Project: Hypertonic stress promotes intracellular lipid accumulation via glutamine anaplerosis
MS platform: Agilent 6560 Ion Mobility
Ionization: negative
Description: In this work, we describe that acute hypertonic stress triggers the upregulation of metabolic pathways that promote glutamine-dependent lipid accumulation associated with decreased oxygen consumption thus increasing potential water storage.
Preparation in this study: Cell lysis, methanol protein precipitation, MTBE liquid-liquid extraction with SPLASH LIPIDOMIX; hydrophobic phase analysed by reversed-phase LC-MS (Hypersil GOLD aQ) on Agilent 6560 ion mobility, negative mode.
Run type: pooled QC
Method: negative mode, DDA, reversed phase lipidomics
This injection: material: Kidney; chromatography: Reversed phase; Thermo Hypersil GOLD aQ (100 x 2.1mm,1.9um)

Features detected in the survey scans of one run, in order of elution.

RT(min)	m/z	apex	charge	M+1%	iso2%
21.55	667.036	3.4e3	-	-	-
21.55	493.025	3.3e3	-	-	-
21.56	301.001	4.0e3	-	-	-
21.56	296.999	3.9e3	-	-	-
21.56	645.032	3.8e3	-	-	-
21.56	793.045	3.7e3	-	-	-
21.58	529.025	4.3e3	-	-	-
21.58	657.032	3.9e3	-	-	-
21.58	993.054	3.8e3	-	-	-
21.58	445.010	3.7e3	-	-	-
21.58	535.024	3.7e3	-	-	-
21.58	337.001	3.7e3	-	-	-
21.58	365.013	3.7e3	-	-	-
21.58	411.009	3.6e3	-	-	-
21.58	272.996	3.6e3	-	-	-
21.60	437.018	5.7e3	-	-	-
21.60	627.032	4.2e3	-	-	-
21.60	453.014	4.0e3	-	-	-
21.60	809.046	3.9e3	-	-	-
21.60	495.025	3.6e3	-	-	-
21.60	471.022	3.5e3	-	-	-
21.60	425.014	3.3e3	-	-	-
21.61	287.002	4.1e3	-	-	-
21.61	361.009	4.0e3	-	-	-
21.61	409.011	3.8e3	-	-	-
21.61	475.013	3.8e3	-	-	-
21.61	701.039	3.6e3	-	-	-
21.61	185.028	3.5e3	-	-	-
21.63	331.003	4.9e3	-	-	-
21.63	505.019	4.5e3	-	-	-
21.63	449.017	4.1e3	-	-	-
21.63	583.031	4.1e3	-	-	-
21.63	623.032	4.0e3	-	-	-
21.63	599.028	3.8e3	-	-	-
21.65	487.018	5.0e3	-	-	-
21.65	543.022	4.3e3	-	-	-
21.65	691.038	4.2e3	-	-	-
21.65	367.007	4.1e3	-	-	-
21.65	395.006	3.6e3	-	-	-
21.65	843.051	3.6e3	-	-	-
21.65	407.013	3.4e3	-	-	-
21.66	325.185	4.6e3	-	-	-
21.66	269.002	4.6e3	-	-	-
21.66	286.997	4.3e3	-	-	-
21.66	521.024	4.1e3	-	-	-
21.66	567.027	4.1e3	-	-	-
21.66	773.044	3.9e3	-	-	-
21.66	298.994	3.7e3	-	-	-
21.66	813.049	3.7e3	-	-	-
21.66	635.032	3.5e3	-	-	-
21.68	467.013	4.0e3	-	-	-
21.68	257.003	3.9e3	-	-	-
21.68	571.029	3.8e3	-	-	-
21.68	459.017	3.7e3	-	-	-
21.68	254.996	3.6e3	-	-	-
21.68	803.055	3.5e3	-	-	-
21.69	515.017	5.2e3	-	-	-
21.69	381.006	4.5e3	-	-	-
21.69	653.035	4.4e3	-	-	-
21.69	363.009	4.1e3	-	-	-
21.69	333.007	3.9e3	-	-	-
21.69	847.051	3.6e3	-	-	-
21.69	705.043	3.6e3	-	-	-
21.69	283.000	3.6e3	-	-	-
21.69	295.002	3.5e3	-	-	-
21.69	769.049	3.4e3	-	-	-
21.71	349.009	4.6e3	-	-	-
21.71	715.040	4.2e3	-	-	-
21.71	717.042	3.9e3	-	-	-
21.71	403.010	3.9e3	-	-	-
21.71	539.023	3.7e3	-	-	-
21.71	507.027	3.4e3	-	-	-
21.71	753.049	3.4e3	-	-	-
21.72	507.020	3.7e3	-	-	-
21.72	799.049	3.6e3	-	-	-
21.72	777.044	3.5e3	-	-	-
21.74	369.007	5.6e3	-	-	-
21.74	451.018	4.5e3	-	-	-
21.74	737.041	4.4e3	-	-	-
21.74	789.045	4.2e3	-	-	-
21.74	527.018	4.1e3	-	-	-
21.74	421.011	4.0e3	-	-	-
21.74	671.039	3.8e3	-	-	-
21.74	655.033	3.7e3	-	-	-
21.74	377.009	3.6e3	-	-	-
21.74	589.028	3.3e3	-	-	-
21.76	651.031	4.2e3	-	-	-
21.76	755.044	3.9e3	-	-	-
21.76	317.005	3.8e3	-	-	-
21.76	741.046	3.7e3	-	-	-
21.76	665.036	3.6e3	-	-	-
21.76	525.026	3.5e3	-	-	-
21.76	899.054	3.4e3	-	-	-
21.77	289.007	4.7e3	-	-	-
21.77	268.999	4.5e3	-	-	-
21.77	557.024	4.1e3	-	-	-
21.77	264.991	4.0e3	-	-	-
21.77	407.009	3.9e3	-	-	-
21.77	471.014	3.9e3	-	-	-
21.77	477.015	3.6e3	-	-	-
21.77	759.041	3.6e3	-	-	-
21.77	374.999	3.4e3	-	-	-
21.77	326.998	3.4e3	-	-	-
21.77	389.012	3.4e3	-	-	-
21.79	399.009	4.1e3	-	-	-
21.79	815.050	3.9e3	-	-	-
21.79	443.014	3.8e3	-	-	-
21.79	791.046	3.6e3	-	-	-
21.79	296.997	3.6e3	-	-	-
21.79	695.035	3.6e3	-	-	-
21.79	459.019	3.6e3	-	-	-
21.80	276.995	5.3e3	-	-	-
21.80	547.026	4.5e3	-	-	-
21.80	617.029	4.4e3	-	-	-
21.80	387.015	4.2e3	-	-	-
21.80	321.008	4.2e3	-	-	-
21.80	371.009	3.8e3	-	-	-
21.80	735.044	3.7e3	-	-	-
21.80	567.026	3.7e3	-	-	-
21.80	669.036	3.7e3	-	-	-
21.80	615.033	3.6e3	-	-	-
21.80	851.050	3.5e3	-	-	-
21.80	325.002	3.5e3	-	-	-
21.82	597.029	4.8e3	-	-	-
21.82	527.025	3.7e3	-	-	-
21.82	403.013	3.7e3	-	-	-
21.82	769.046	3.6e3	-	-	-
21.82	667.030	3.6e3	-	-	-
21.82	375.007	3.6e3	-	-	-
21.82	831.049	3.3e3	-	-	-
21.82	639.029	3.3e3	-	-	-
21.84	641.033	4.1e3	-	-	-
21.84	453.016	3.9e3	-	-	-
21.84	741.038	3.8e3	-	-	-
21.84	176.998	3.7e3	-	-	-
21.84	637.032	3.6e3	-	-	-
21.84	817.048	3.5e3	-	-	-
21.84	246.997	3.3e3	-	-	-
21.85	274.998	4.6e3	-	-	-
21.85	481.019	4.0e3	-	-	-
21.85	681.037	3.8e3	-	-	-
21.85	507.020	3.7e3	-	-	-
21.85	689.035	3.6e3	-	-	-
21.85	733.048	3.4e3	-	-	-
21.87	465.018	5.1e3	-	-	-
21.87	281.000	4.9e3	-	-	-
21.87	561.027	4.3e3	-	-	-
21.87	475.020	4.1e3	-	-	-
21.87	573.026	4.0e3	-	-	-
21.87	533.023	3.9e3	-	-	-
21.87	218.988	3.7e3	-	-	-
21.88	291.006	6.9e3	-	-	-
21.88	487.019	5.9e3	-	-	-
21.88	353.005	4.1e3	-	-	-
21.88	315.006	3.9e3	-	-	-
21.88	627.026	3.7e3	-	-	-
21.88	837.045	3.6e3	-	-	-
21.88	663.040	3.5e3	-	-	-
21.88	266.999	3.3e3	-	-	-
21.91	707.039	4.7e3	-	-	-
21.91	493.019	4.3e3	-	-	-
21.91	713.036	3.8e3	-	-	-
21.91	523.020	3.7e3	-	-	-
21.91	609.030	3.6e3	-	-	-
21.91	585.027	3.6e3	-	-	-
21.91	833.049	3.4e3	-	-	-
21.92	259.001	6.6e3	-	-	-
21.92	395.010	4.9e3	-	-	-
21.92	284.999	4.0e3	-	-	-
21.92	603.032	3.9e3	-	-	-
21.92	553.026	3.8e3	-	-	-
21.92	731.039	3.5e3	-	-	-
21.92	649.029	3.4e3	-	-	-
21.92	753.045	3.4e3	-	-	-
21.92	785.051	3.4e3	-	-	-
21.94	401.007	5.3e3	-	-	-
21.94	805.046	4.0e3	-	-	-
21.94	451.014	4.0e3	-	-	-
21.94	298.995	4.0e3	-	-	-
21.94	709.037	3.9e3	-	-	-
21.94	453.007	3.7e3	-	-	-
21.94	399.013	3.5e3	-	-	-
21.94	327.002	3.4e3	-	-	-
21.95	359.003	4.4e3	-	-	-
21.95	787.045	4.2e3	-	-	-
21.95	621.032	4.0e3	-	-	-
21.95	247.000	4.0e3	-	-	-
21.95	441.011	4.0e3	-	-	-
21.95	371.012	3.7e3	-	-	-
21.95	457.016	3.7e3	-	-	-
21.95	244.986	3.7e3	-	-	-
21.95	303.002	3.5e3	-	-	-
21.95	587.019	3.3e3	-	-	-
21.96	355.014	5.0e3	-	-	-
21.96	547.023	4.5e3	-	-	-
21.96	313.004	4.0e3	-	-	-
21.96	551.028	3.8e3	-	-	-
21.96	507.027	3.8e3	-	-	-
21.96	635.038	3.4e3	-	-	-
21.96	381.005	3.3e3	-	-	-
